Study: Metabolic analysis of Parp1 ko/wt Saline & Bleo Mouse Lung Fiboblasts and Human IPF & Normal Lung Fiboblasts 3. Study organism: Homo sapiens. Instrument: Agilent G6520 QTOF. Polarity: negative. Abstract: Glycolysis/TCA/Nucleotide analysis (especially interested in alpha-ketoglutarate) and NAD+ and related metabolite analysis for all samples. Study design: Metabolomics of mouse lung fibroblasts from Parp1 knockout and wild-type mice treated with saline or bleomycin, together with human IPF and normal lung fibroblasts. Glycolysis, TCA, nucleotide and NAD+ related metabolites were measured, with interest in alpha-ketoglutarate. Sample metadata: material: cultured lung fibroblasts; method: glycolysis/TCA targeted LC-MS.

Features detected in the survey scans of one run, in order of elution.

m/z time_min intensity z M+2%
194.907 5.67 8.5e2 - -
1046.011 5.67 7.6e2 - -
242.175 5.67 5.0e2 - -
347.009 5.69 7.4e2 - -
417.071 5.69 7.1e2 - -
183.003 5.69 6.2e2 - -
232.924 5.70 1.1e3 - -
435.086 5.72 8.5e2 - -
969.009 5.74 8.4e2 - -
981.704 5.74 5.8e2 - -
999.008 5.74 5.2e2 - -
201.038 5.74 4.7e2 - -
1036.067 5.75 6.3e2 - -
183.007 5.75 5.0e2 - -
332.917 5.77 5.7e2 - -
279.231 5.79 5.8e2 - -
257.925 5.79 5.1e2 - -
469.939 5.79 4.8e2 - -
197.808 5.80 5.3e2 - -
305.018 5.82 8.1e2 - -
286.103 5.82 4.6e2 - -
332.913 5.84 6.0e2 - -
150.932 5.84 4.9e2 - -
286.913 5.85 6.6e2 - -
897.020 5.87 7.6e2 - -
249.977 5.87 7.4e2 - -
115.039 5.87 5.8e2 - -
299.001 5.90 7.7e2 - -
709.943 5.90 6.0e2 - -
225.080 5.90 5.1e2 - -
276.931 5.90 4.6e2 - -
858.977 5.92 5.0e2 - -
347.014 5.92 4.8e2 - -
271.085 5.94 8.2e2 - -
293.173 5.94 5.8e2 - -
345.090 5.94 5.3e2 - -
293.178 5.95 5.1e2 - -
365.033 5.95 4.9e2 - -
152.934 5.95 4.7e2 - -
312.906 5.97 8.3e2 - -
449.097 5.97 5.5e2 - -
314.906 5.97 5.0e2 - -
223.019 5.99 1.0e3 - -
796.021 5.99 8.9e2 - -
116.072 5.99 4.7e2 - -
286.099 6.00 4.9e2 - -
249.974 6.00 4.7e2 - -
985.002 6.02 6.1e2 - -
286.910 6.02 5.6e2 - -
469.948 6.02 5.1e2 - -
269.242 6.03 6.0e2 - -
211.066 6.03 4.8e2 - -
253.141 6.03 4.7e2 - -
999.016 6.05 7.8e2 - -
357.932 6.05 6.2e2 - -
234.004 6.05 5.4e2 - -
380.984 6.07 4.8e2 - -
250.039 6.08 8.0e2 - -
1080.015 6.08 4.9e2 - -
593.979 6.10 5.6e2 - -
174.990 6.12 9.4e2 - -
968.994 6.12 6.1e2 - -
136.890 6.13 6.8e2 - -
183.005 6.15 6.7e2 - -
984.984 6.15 6.5e2 - -
897.010 6.15 5.7e2 - -
134.047 6.17 6.9e2 - -
1005.011 6.17 5.2e2 - -
171.101 6.18 1.1e3 - -
176.984 6.18 8.0e2 - -
365.027 6.18 6.0e2 - -
316.062 6.18 4.9e2 - -
299.003 6.20 7.9e2 - -
136.892 6.22 6.7e2 - -
194.907 6.22 6.3e2 - -
257.925 6.22 5.4e2 - -
828.992 6.22 5.4e2 - -
709.943 6.22 4.9e2 - -
280.979 6.22 4.6e2 - -
274.053 6.23 8.3e2 - -
1080.010 6.23 4.7e2 - -
232.923 6.25 1.0e3 - -
263.055 6.27 1.0e3 - -
259.920 6.27 5.6e2 - -
715.977 6.27 5.3e2 - -
312.906 6.28 9.7e2 - -
134.043 6.28 5.1e2 - -
985.003 6.28 5.0e2 - -
152.933 6.30 4.9e2 - -
305.022 6.32 5.8e2 - -
1034.988 6.32 5.8e2 - -
481.959 6.32 5.8e2 - -
387.020 6.32 4.9e2 - -
715.971 6.33 8.2e2 - -
1006.983 6.33 6.0e2 - -
142.020 6.33 6.0e2 - -
113.022 6.33 5.8e2 - -
469.943 6.35 6.1e2 - -
158.125 6.35 5.8e2 - -
388.816 6.35 5.1e2 - -
158.082 6.35 4.6e2 - -
435.082 6.37 1.1e3 - -
593.977 6.37 7.0e2 - -
982.333 6.37 6.6e2 - -
199.167 6.37 6.1e2 - -
305.246 6.37 5.3e2 - -
286.910 6.37 5.2e2 - -
271.090 6.38 5.9e2 - -
332.918 6.38 5.1e2 - -
345.089 6.38 4.9e2 - -
380.992 6.40 5.4e2 - -
882.023 6.40 5.2e2 - -
185.152 6.40 4.8e2 - -
194.903 6.42 6.7e2 - -
197.808 6.42 5.1e2 - -
1176.234 6.43 8.3e2 - -
271.155 6.43 5.6e2 - -
176.987 6.45 1.0e3 - -
150.934 6.45 6.2e2 - -
134.046 6.45 5.6e2 - -
177.036 6.47 5.8e2 - -
269.242 6.47 4.7e2 - -
481.964 6.48 5.8e2 - -
989.007 6.48 4.9e2 - -
152.936 6.50 5.0e2 - -
194.908 6.52 8.2e2 - -
603.955 6.52 8.0e2 - -
357.932 6.52 6.8e2 - -
136.934 6.57 5.3e2 - -
250.036 6.58 5.2e2 - -
314.908 6.58 5.1e2 - -
357.929 6.60 8.2e2 - -
603.962 6.60 6.8e2 - -
286.909 6.60 6.2e2 - -
314.904 6.60 4.6e2 - -
171.102 6.61 9.6e2 - -
150.932 6.61 6.2e2 - -
181.000 6.61 6.1e2 - -
1036.062 6.61 5.5e2 - -
263.053 6.63 1.1e3 - -
225.078 6.63 5.9e2 - -
194.904 6.65 9.5e2 - -
1046.005 6.65 7.5e2 - -
757.979 6.65 6.1e2 - -
715.971 6.66 8.0e2 - -
299.003 6.66 7.7e2 - -
345.089 6.66 5.3e2 - -
138.019 6.68 7.7e2 - -
968.990 6.68 5.8e2 - -
312.907 6.71 8.2e2 - -
271.158 6.71 5.8e2 - -
276.928 6.71 5.5e2 - -
262.060 6.71 5.2e2 - -
138.016 6.73 6.3e2 - -
185.152 6.73 5.0e2 - -
208.071 6.75 1.1e3 - -
332.914 6.75 6.3e2 - -
340.990 6.75 5.3e2 - -
134.045 6.75 4.6e2 - -
174.953 6.76 5.3e2 - -
962.996 6.76 4.6e2 - -
130.088 6.78 6.9e2 - -
293.177 6.78 5.7e2 - -
305.017 6.80 8.7e2 - -
347.007 6.81 7.2e2 - -
423.083 6.81 4.9e2 - -
223.023 6.83 7.0e2 - -
828.988 6.83 6.7e2 - -
250.038 6.83 5.0e2 - -
380.990 6.83 5.0e2 - -
286.912 6.88 5.4e2 - -
176.987 6.90 1.1e3 - -
235.180 6.90 1.0e3 - -
174.988 6.90 6.9e2 - -
249.971 6.91 7.7e2 - -
299.001 6.91 7.3e2 - -
262.058 6.91 7.1e2 - -
183.003 6.91 6.6e2 - -
999.009 6.91 6.6e2 - -
92.927 6.91 6.3e2 - -
1005.010 6.91 5.7e2 - -
269.247 6.93 7.8e2 - -
274.050 6.95 8.9e2 - -
257.926 6.95 6.5e2 - -
271.084 6.95 5.9e2 - -
960.966 6.95 4.8e2 - -
314.903 6.96 6.2e2 - -
469.942 6.96 5.3e2 - -
325.021 6.96 4.7e2 - -
263.052 6.98 1.1e3 - -
253.217 6.98 9.4e2 - -
286.103 6.98 6.0e2 - -
234.004 6.98 4.6e2 - -
312.904 7.00 8.7e2 - -
796.021 7.00 7.8e2 - -
230.984 7.01 4.9e2 - -
357.934 7.03 9.0e2 - -
250.035 7.03 5.8e2 - -
187.096 7.03 5.6e2 - -
232.922 7.05 1.0e3 - -
